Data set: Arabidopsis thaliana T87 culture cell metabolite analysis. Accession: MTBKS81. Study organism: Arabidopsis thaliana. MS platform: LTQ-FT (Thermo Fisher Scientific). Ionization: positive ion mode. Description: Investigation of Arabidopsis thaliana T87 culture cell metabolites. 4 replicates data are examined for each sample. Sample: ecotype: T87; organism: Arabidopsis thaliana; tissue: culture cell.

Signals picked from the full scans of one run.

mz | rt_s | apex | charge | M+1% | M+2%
711.245 | 2277 | 1.1e4 | - | - | -
294.270 | 2279 | 2.5e3 | - | - | -
294.274 | 2279 | 2.1e3 | - | - | -
839.435 | 2281 | 1.1e4 | 1 | 73 | -
642.240 | 2281 | 2.5e3 | - | - | -
642.257 | 2282 | 1.4e4 | - | - | -
295.267 | 2283 | 1.4e4 | - | - | -
953.427 | 2287 | 4.1e3 | - | - | -
906.301 | 2292 | 4.6e3 | - | - | -
704.524 | 2292 | 4.0e3 | - | - | -
906.308 | 2293 | 5.5e3 | - | - | -
905.303 | 2295 | 6.0e3 | - | - | -
207.159 | 2300 | 4.5e3 | - | - | -
223.450 | 2300 | 3.5e3 | - | - | -
271.188 | 2301 | 1.7e4 | - | - | -
252.217 | 2301 | 1.6e4 | - | - | -
252.216 | 2308 | 1.3e4 | 1 | 16 | -
250.209 | 2313 | 5.1e3 | - | - | -
839.428 | 2313 | 3.7e3 | - | - | -
685.342 | 2314 | 1.1e4 | - | - | -
663.360 | 2314 | 1.1e4 | - | - | -
680.386 | 2315 | 1.8e4 | 1 | 31 | -
942.335 | 2317 | 6.5e3 | - | - | -
673.322 | 2317 | 2.2e3 | - | - | -
1305.403 | 2319 | 4.8e3 | - | - | -
673.342 | 2321 | 2.4e4 | - | - | -
668.386 | 2322 | 3.6e4 | 1 | 36 | -
651.360 | 2322 | 2.8e4 | 1 | 37 | -
266.232 | 2322 | 1.5e4 | - | - | -
633.348 | 2322 | 7.4e3 | - | - | -
668.368 | 2322 | 5.0e3 | - | - | -
674.345 | 2324 | 8.4e3 | - | - | -
1305.736 | 2324 | 5.3e3 | - | - | -
316.284 | 2324 | 4.8e3 | - | - | -
334.193 | 2325 | 3.0e3 | - | - | -
271.188 | 2326 | 1.4e4 | - | - | -
334.193 | 2327 | 2.7e3 | - | - | -
271.188 | 2331 | 1.6e4 | - | - | -
252.217 | 2331 | 1.4e4 | - | - | -
223.447 | 2332 | 2.7e3 | - | - | -
249.206 | 2333 | 2.1e4 | - | - | -
272.191 | 2335 | 2.7e3 | - | - | -
224.185 | 2337 | 1.9e3 | - | - | -
207.159 | 2340 | 3.5e3 | - | - | -
295.267 | 2343 | 1.2e4 | - | - | -
252.217 | 2344 | 1.2e4 | 1 | 29 | -
207.159 | 2344 | 3.2e3 | - | - | -
707.464 | 2345 | 2.9e3 | - | - | -
294.267 | 2347 | 7.1e3 | - | - | -
337.633 | 2347 | 6.6e3 | - | - | -
436.222 | 2347 | 4.1e3 | - | - | -
872.445 | 2348 | 4.5e4 | 1 | 61 | 18
337.634 | 2350 | 8.7e3 | - | - | -
872.414 | 2350 | 5.6e3 | 1 | 68 | -
436.223 | 2350 | 3.8e3 | - | - | -
337.637 | 2350 | 3.6e3 | - | - | -
295.267 | 2350 | 1.1e4 | - | - | -
697.342 | 2350 | 4.6e3 | - | - | -
337.630 | 2351 | 4.4e3 | - | - | -
223.449 | 2351 | 2.6e3 | - | - | -
250.209 | 2352 | 5.0e3 | - | - | -
730.538 | 2352 | 3.4e3 | - | - | -
675.360 | 2354 | 4.3e3 | - | - | -
391.285 | 2356 | 6.6e3 | - | - | -
223.097 | 2356 | 6.4e3 | - | - | -
685.342 | 2359 | 7.8e3 | - | - | -
223.096 | 2359 | 6.2e3 | - | - | -
663.359 | 2360 | 5.5e3 | - | - | -
207.159 | 2361 | 4.7e3 | - | - | -
680.386 | 2362 | 8.3e3 | - | - | -
266.232 | 2363 | 1.3e4 | - | - | -
472.679 | 2363 | 5.7e3 | - | - | -
447.243 | 2363 | 3.2e3 | - | - | -
447.251 | 2364 | 1.7e4 | - | - | -
469.233 | 2365 | 7.3e3 | - | - | -
492.308 | 2366 | 2.4e3 | - | - | -
688.501 | 2367 | 4.5e3 | - | - | -
294.267 | 2368 | 7.9e3 | - | - | -
464.278 | 2368 | 7.6e3 | - | - | -
448.254 | 2368 | 5.9e3 | - | - | -
651.360 | 2369 | 1.3e4 | - | - | -
673.342 | 2371 | 1.1e4 | 1 | 47 | -
272.191 | 2371 | 3.2e3 | - | - | -
668.386 | 2373 | 1.5e4 | - | - | -
652.363 | 2373 | 4.1e3 | - | - | -
223.448 | 2375 | 3.7e3 | - | - | -
1112.268 | 2379 | 4.9e3 | - | - | -
250.209 | 2380 | 5.7e3 | - | - | -
252.218 | 2383 | 5.6e3 | - | - | -
304.248 | 2385 | 8.2e3 | - | - | -
348.275 | 2385 | 7.6e3 | - | - | -
644.386 | 2385 | 4.0e3 | - | - | -
685.481 | 2386 | 7.5e3 | - | - | -
252.217 | 2387 | 1.3e4 | - | - | -
223.452 | 2388 | 3.1e3 | - | - | -
252.215 | 2389 | 6.7e3 | - | - | -
464.278 | 2390 | 7.0e3 | - | - | -
890.310 | 2390 | 4.4e3 | - | - | -
704.524 | 2391 | 6.8e3 | - | - | -
889.307 | 2393 | 7.0e3 | - | - | -
294.270 | 2393 | 2.6e3 | - | - | -
250.177 | 2394 | 3.5e3 | - | - | -
324.207 | 2395 | 3.7e3 | - | - | -
692.387 | 2396 | 4.1e3 | - | - | -
228.195 | 2398 | 6.9e3 | - | - | -
942.334 | 2399 | 7.5e3 | - | - | -
250.209 | 2400 | 4.7e3 | - | - | -
266.233 | 2402 | 1.2e4 | - | - | -
707.463 | 2402 | 4.8e3 | - | - | -
702.508 | 2404 | 6.7e3 | - | - | -
709.479 | 2404 | 4.2e3 | - | - | -
250.209 | 2404 | 3.7e3 | - | - | -
391.285 | 2405 | 8.2e3 | - | - | -
271.188 | 2406 | 2.2e4 | - | - | -
295.267 | 2406 | 1.4e4 | - | - | -
687.497 | 2406 | 7.9e3 | - | - | -
271.185 | 2406 | 6.6e3 | - | - | -
228.196 | 2407 | 7.3e3 | - | - | -
324.207 | 2407 | 3.6e3 | - | - | -
593.261 | 2407 | 3.1e3 | - | - | -
223.449 | 2408 | 3.4e3 | - | - | -
252.217 | 2411 | 1.3e4 | - | - | -
250.177 | 2411 | 3.8e3 | - | - | -
273.253 | 2412 | 5.6e3 | - | - | -
207.159 | 2412 | 3.6e3 | - | - | -
686.485 | 2413 | 3.7e3 | - | - | -
711.497 | 2416 | 4.8e3 | - | - | -
391.285 | 2417 | 6.4e3 | - | - | -
252.217 | 2418 | 1.1e4 | - | - | -
294.256 | 2419 | 1.6e3 | - | - | -
594.280 | 2422 | 8.5e3 | - | - | -
761.328 | 2423 | 1.5e4 | - | - | -
295.268 | 2423 | 1.4e4 | - | - | -
223.449 | 2424 | 1.1e4 | - | - | -
233.118 | 2424 | 6.8e3 | - | - | -
358.164 | 2425 | 2.3e4 | - | - | -
233.120 | 2425 | 6.8e3 | - | - | -
704.335 | 2426 | 4.2e4 | 2 | 48 | -
1043.521 | 2426 | 3.9e4 | - | - | -
349.673 | 2427 | 2.8e4 | - | - | -
677.417 | 2427 | 2.4e4 | - | - | -
361.216 | 2427 | 2.1e4 | - | - | -
696.388 | 2427 | 1.8e4 | - | - | -
677.266 | 2427 | 1.4e4 | - | - | -
700.374 | 2427 | 1.4e4 | - | - | -
1381.209 | 2428 | 5.2e4 | - | - | -
349.679 | 2428 | 4.6e4 | - | - | -
687.846 | 2428 | 1.9e4 | - | - | -
266.232 | 2428 | 1.8e4 | - | - | -
677.323 | 2428 | 1.6e4 | - | - | -
233.121 | 2428 | 9.5e3 | - | - | -
249.206 | 2429 | 4.8e4 | - | - | -
715.331 | 2429 | 4.1e4 | - | - | -
685.398 | 2429 | 3.9e4 | 2 | 94 | -
1374.783 | 2429 | 3.2e4 | - | - | -
1376.786 | 2429 | 2.6e4 | - | - | -
456.919 | 2429 | 2.2e4 | 3 | 65 | -
678.404 | 2429 | 1.8e4 | - | - | -
457.268 | 2429 | 1.5e4 | - | - | -
694.446 | 2429 | 1.3e4 | - | - | -
226.123 | 2429 | 8.6e3 | - | - | -
225.792 | 2430 | 5.1e4 | 3 | 44 | -
225.794 | 2430 | 5.1e4 | 3 | 44 | -
225.791 | 2430 | 4.8e4 | 3 | 30 | -
667.867 | 2430 | 4.3e4 | - | - | -
339.192 | 2430 | 4.2e4 | - | - | -
1191.692 | 2430 | 3.9e4 | - | - | -
676.853 | 2430 | 3.3e4 | 1 | 52 | -
687.850 | 2430 | 2.4e4 | - | - | -
347.697 | 2430 | 2.0e4 | - | - | -
457.255 | 2430 | 1.8e4 | - | - | -
497.301 | 2431 | 3.7e4 | 1 | 36 | -
353.264 | 2431 | 3.6e4 | - | - | -
722.412 | 2431 | 3.6e4 | - | - | -
329.685 | 2431 | 3.4e4 | - | - | -
231.466 | 2431 | 3.1e4 | - | - | -
361.217 | 2431 | 2.6e4 | - | - | -
271.187 | 2431 | 2.4e4 | - | - | -
451.592 | 2431 | 2.3e4 | - | - | -
349.675 | 2431 | 2.2e4 | - | - | -
226.125 | 2431 | 2.0e4 | - | - | -
231.465 | 2431 | 1.8e4 | - | - | -
456.927 | 2431 | 1.7e4 | 3 | 87 | -
676.860 | 2432 | 4.7e4 | 1 | 36 | -
451.248 | 2432 | 3.3e4 | 3 | 76 | -
451.245 | 2432 | 2.9e4 | 3 | 84 | -
231.468 | 2432 | 2.8e4 | 3 | 47 | -
225.789 | 2432 | 2.8e4 | 3 | 53 | -
329.678 | 2432 | 2.2e4 | - | - | -
1354.004 | 2432 | 2.0e4 | - | - | -
678.433 | 2432 | 1.7e4 | - | - | -
347.204 | 2433 | 5.1e4 | - | - | -
347.196 | 2433 | 4.8e4 | - | - | -
1380.705 | 2433 | 4.7e4 | 1 | 97 | -
659.377 | 2433 | 4.7e4 | - | - | -
266.232 | 2433 | 4.5e4 | - | - | -
700.340 | 2433 | 2.9e4 | - | - | -
456.923 | 2433 | 2.4e4 | - | - | -
685.365 | 2433 | 2.3e4 | 2 | 122 | -
456.934 | 2433 | 1.8e4 | - | - | -
677.255 | 2433 | 1.0e4 | - | - | -
685.373 | 2433 | 4.0e4 | 2 | 71 | -
339.184 | 2433 | 3.6e4 | - | - | -
451.258 | 2433 | 3.0e4 | - | - | -
1391.704 | 2433 | 2.8e4 | 1 | 80 | -
983.471 | 2433 | 2.8e4 | - | - | -
687.876 | 2433 | 2.7e4 | 2 | 86 | -
515.311 | 2433 | 2.6e4 | - | - | -
688.352 | 2433 | 2.4e4 | - | - | -
677.428 | 2433 | 2.1e4 | - | - | -
686.402 | 2433 | 1.9e4 | - | - | -
458.586 | 2433 | 9.0e3 | - | - | -
688.365 | 2434 | 4.8e4 | - | - | -
225.794 | 2434 | 4.5e4 | 3 | 42 | -
1400.812 | 2434 | 3.1e4 | - | - | -
697.352 | 2434 | 2.8e4 | - | - | -
1382.209 | 2434 | 2.7e4 | - | - | -
677.346 | 2434 | 2.0e4 | - | - | -
350.180 | 2434 | 1.8e4 | - | - | -
723.415 | 2434 | 1.8e4 | - | - | -
1373.140 | 2434 | 1.8e4 | - | - | -
339.694 | 2434 | 1.3e4 | - | - | -
233.120 | 2434 | 1.3e4 | - | - | -
1042.519 | 2435 | 5.1e4 | 2 | 96 | -
1380.205 | 2435 | 2.7e4 | - | - | -
458.573 | 2435 | 1.8e4 | - | - | -
231.802 | 2435 | 1.5e4 | - | - | -
694.364 | 2435 | 1.5e4 | - | - | -
257.659 | 2435 | 1.4e4 | - | - | -
1034.991 | 2435 | 1.3e4 | - | - | -
1374.225 | 2436 | 4.8e4 | - | - | -
1375.781 | 2436 | 3.7e4 | - | - | -
1036.037 | 2437 | 3.1e4 | - | - | -
704.836 | 2438 | 2.2e4 | - | - | -
294.261 | 2440 | 2.6e4 | - | - | -
350.181 | 2441 | 1.1e4 | - | - | -
699.382 | 2441 | 8.1e3 | - | - | -
266.232 | 2442 | 3.7e4 | - | - | -
761.327 | 2442 | 2.0e4 | - | - | -
358.165 | 2442 | 2.0e4 | - | - | -
231.470 | 2442 | 1.1e4 | - | - | -
716.335 | 2443 | 8.4e3 | - | - | -
271.188 | 2444 | 4.8e4 | - | - | -
349.681 | 2444 | 2.4e4 | - | - | -
594.280 | 2445 | 8.8e3 | - | - | -
767.344 | 2445 | 4.0e3 | - | - | -
271.191 | 2446 | 4.0e3 | - | - | -
704.524 | 2448 | 8.9e3 | - | - | -
687.358 | 2448 | 6.4e3 | - | - | -
682.402 | 2451 | 9.0e3 | - | - | -
294.266 | 2451 | 7.9e3 | - | - | -
252.217 | 2452 | 9.4e3 | - | - | -
593.261 | 2455 | 3.4e3 | - | - | -
250.209 | 2461 | 5.4e3 | - | - | -
252.217 | 2463 | 9.3e3 | - | - | -
730.540 | 2465 | 5.0e3 | - | - | -
252.216 | 2466 | 9.5e3 | - | - | -
326.688 | 2471 | 7.6e3 | - | - | -
685.481 | 2472 | 9.5e3 | - | - | -
698.434 | 2473 | 9.0e3 | - | - | -
491.322 | 2473 | 7.9e3 | - | - | -
730.286 | 2474 | 1.8e4 | - | - | -
635.365 | 2475 | 1.9e4 | - | - | -
761.329 | 2475 | 1.2e4 | - | - | -
1329.747 | 2476 | 5.1e4 | 1 | 102 | 53
704.335 | 2476 | 2.2e4 | - | - | -
700.341 | 2477 | 3.4e4 | - | - | -
231.467 | 2477 | 2.8e4 | - | - | -
233.117 | 2477 | 1.5e4 | - | - | -
233.121 | 2477 | 1.3e4 | - | - | -
694.365 | 2477 | 1.2e4 | - | - | -
677.419 | 2477 | 1.1e4 | - | - | -
688.365 | 2478 | 3.6e4 | - | - | -
231.466 | 2478 | 3.4e4 | - | - | -
225.794 | 2478 | 3.4e4 | 3 | 41 | -
1381.207 | 2478 | 3.2e4 | - | - | -
685.398 | 2478 | 2.8e4 | 2 | 76 | -
349.675 | 2478 | 2.6e4 | 2 | 43 | -
1371.829 | 2478 | 2.5e4 | - | - | -
225.791 | 2478 | 2.3e4 | - | - | -
1391.704 | 2478 | 2.3e4 | - | - | -
231.470 | 2478 | 2.1e4 | - | - | -
685.365 | 2478 | 2.0e4 | - | - | -
361.217 | 2478 | 1.8e4 | - | - | -
928.355 | 2478 | 1.6e4 | - | - | -
257.662 | 2478 | 1.5e4 | - | - | -
1370.876 | 2478 | 1.3e4 | - | - | -
688.350 | 2478 | 1.1e4 | - | - | -
353.273 | 2478 | 1.1e4 | - | - | -
257.658 | 2478 | 9.8e3 | - | - | -
694.329 | 2478 | 7.8e3 | - | - | -
685.373 | 2479 | 2.9e4 | 1 | 44 | -
1398.806 | 2479 | 2.8e4 | - | - | -
840.432 | 2479 | 2.8e4 | - | - | -
722.411 | 2479 | 2.3e4 | 1 | 53 | -
339.185 | 2479 | 1.9e4 | - | - | -
456.919 | 2479 | 1.7e4 | 3 | 71 | -
694.445 | 2479 | 1.5e4 | - | - | -
694.465 | 2479 | 1.4e4 | - | - | -
696.328 | 2479 | 1.2e4 | - | - | -
722.448 | 2479 | 9.7e3 | - | - | -
1335.738 | 2480 | 5.1e4 | 1 | 105 | 41
1371.694 | 2480 | 4.9e4 | 1 | 81 | -
339.190 | 2480 | 4.5e4 | - | - | -
1042.518 | 2480 | 3.4e4 | 1 | 53 | -
349.682 | 2480 | 2.6e4 | - | - | -
451.257 | 2480 | 2.0e4 | 3 | 103 | -
676.852 | 2480 | 2.0e4 | 2 | 57 | -
231.465 | 2480 | 1.8e4 | 3 | 58 | -
679.363 | 2480 | 1.8e4 | - | - | -
233.122 | 2480 | 1.4e4 | - | - | -
694.351 | 2480 | 1.3e4 | - | - | -
659.380 | 2480 | 1.0e4 | - | - | -
497.311 | 2481 | 3.2e4 | - | - | -
1277.677 | 2481 | 3.0e4 | 2 | 141 | -
1380.704 | 2481 | 2.9e4 | - | - | -
676.861 | 2481 | 2.8e4 | - | - | -
736.413 | 2481 | 2.5e4 | - | - | -
458.574 | 2481 | 1.2e4 | 3 | 83 | -
694.451 | 2481 | 1.0e4 | - | - | -
677.339 | 2481 | 9.4e3 | - | - | -
676.884 | 2482 | 4.9e4 | 1 | 35 | -
1191.693 | 2482 | 4.5e4 | 1 | 51 | -
1001.482 | 2482 | 4.0e4 | - | - | -
995.556 | 2482 | 3.4e4 | 1 | 65 | -
225.792 | 2482 | 2.9e4 | 3 | 46 | -
451.246 | 2482 | 2.6e4 | 3 | 74 | -
1399.810 | 2482 | 2.2e4 | - | - | -
349.673 | 2482 | 2.0e4 | - | - | -
451.249 | 2482 | 2.0e4 | 3 | 95 | -
687.876 | 2482 | 1.8e4 | 2 | 75 | -
456.923 | 2482 | 1.6e4 | - | - | -
225.790 | 2482 | 1.6e4 | - | - | -
704.837 | 2482 | 1.5e4 | - | - | -
677.413 | 2482 | 1.5e4 | - | - | -
677.332 | 2482 | 1.1e4 | - | - | -
677.265 | 2482 | 8.1e3 | - | - | -
347.198 | 2482 | 5.2e4 | 2 | 38 | -
839.428 | 2482 | 5.0e4 | - | - | -
347.196 | 2482 | 4.7e4 | 2 | 42 | -
687.864 | 2482 | 4.0e4 | - | - | -
515.311 | 2482 | 3.9e4 | - | - | -
353.264 | 2482 | 2.7e4 | - | - | -
325.237 | 2482 | 2.3e4 | - | - | -
593.277 | 2482 | 2.3e4 | - | - | -
249.206 | 2482 | 2.2e4 | - | - | -
687.851 | 2482 | 2.0e4 | 2 | 54 | -
347.698 | 2482 | 1.9e4 | - | - | -
1043.019 | 2482 | 1.9e4 | 2 | 97 | -
456.928 | 2482 | 1.5e4 | - | - | -
456.934 | 2482 | 1.4e4 | - | - | -
469.271 | 2482 | 1.2e4 | - | - | -
257.663 | 2482 | 1.1e4 | - | - | -
487.281 | 2482 | 9.5e3 | - | - | -
677.428 | 2482 | 9.0e3 | - | - | -
677.309 | 2482 | 8.8e3 | - | - | -
1373.727 | 2483 | 5.3e4 | 1 | 39 | -
347.204 | 2483 | 5.1e4 | 2 | 40 | -
1145.647 | 2483 | 4.5e4 | 1 | 45 | -
1381.711 | 2483 | 2.7e4 | - | - | -
225.794 | 2483 | 2.6e4 | - | - | -
231.468 | 2483 | 2.3e4 | 3 | 42 | -
592.821 | 2483 | 2.1e4 | - | - | -
1379.738 | 2483 | 1.9e4 | - | - | -
358.164 | 2483 | 1.8e4 | - | - | -
700.374 | 2483 | 1.8e4 | - | - | -
1163.603 | 2483 | 1.7e4 | - | - | -
685.875 | 2483 | 1.7e4 | - | - | -
257.660 | 2483 | 1.4e4 | - | - | -
687.842 | 2483 | 1.3e4 | 2 | 82 | -
354.266 | 2483 | 1.1e4 | - | - | -
939.490 | 2484 | 3.6e4 | 2 | 84 | -
1278.684 | 2484 | 2.7e4 | - | - | -
990.600 | 2484 | 2.1e4 | - | - | -
233.119 | 2484 | 1.5e4 | - | - | -
738.427 | 2484 | 1.4e4 | - | - | -
1375.832 | 2484 | 8.4e3 | - | - | -
715.331 | 2485 | 4.0e4 | - | - | -
532.349 | 2485 | 2.7e4 | - | - | -
699.383 | 2485 | 1.1e4 | - | - | -
677.205 | 2485 | 8.7e3 | - | - | -
231.803 | 2485 | 8.6e3 | - | - | -
1271.661 | 2486 | 3.8e4 | 1 | 79 | -
1182.693 | 2486 | 3.7e4 | - | - | -
504.307 | 2486 | 1.9e4 | - | - | -
595.289 | 2487 | 2.6e4 | - | - | -
358.165 | 2487 | 1.6e4 | - | - | -
231.470 | 2487 | 1.5e4 | 3 | 64 | -
509.273 | 2488 | 4.2e4 | - | - | -
266.232 | 2488 | 1.5e4 | - | - | -
225.794 | 2488 | 1.4e4 | - | - | -
1185.581 | 2488 | 1.3e4 | 1 | 65 | -
271.193 | 2489 | 4.5e3 | - | - | -
895.446 | 2490 | 1.9e4 | - | - | -
295.267 | 2492 | 1.0e4 | - | - | -
617.271 | 2492 | 6.2e3 | - | - | -
520.268 | 2493 | 7.3e3 | - | - | -
1080.576 | 2493 | 6.9e3 | - | - | -
425.136 | 2494 | 1.3e4 | - | - | -
358.165 | 2494 | 9.8e3 | - | - | -
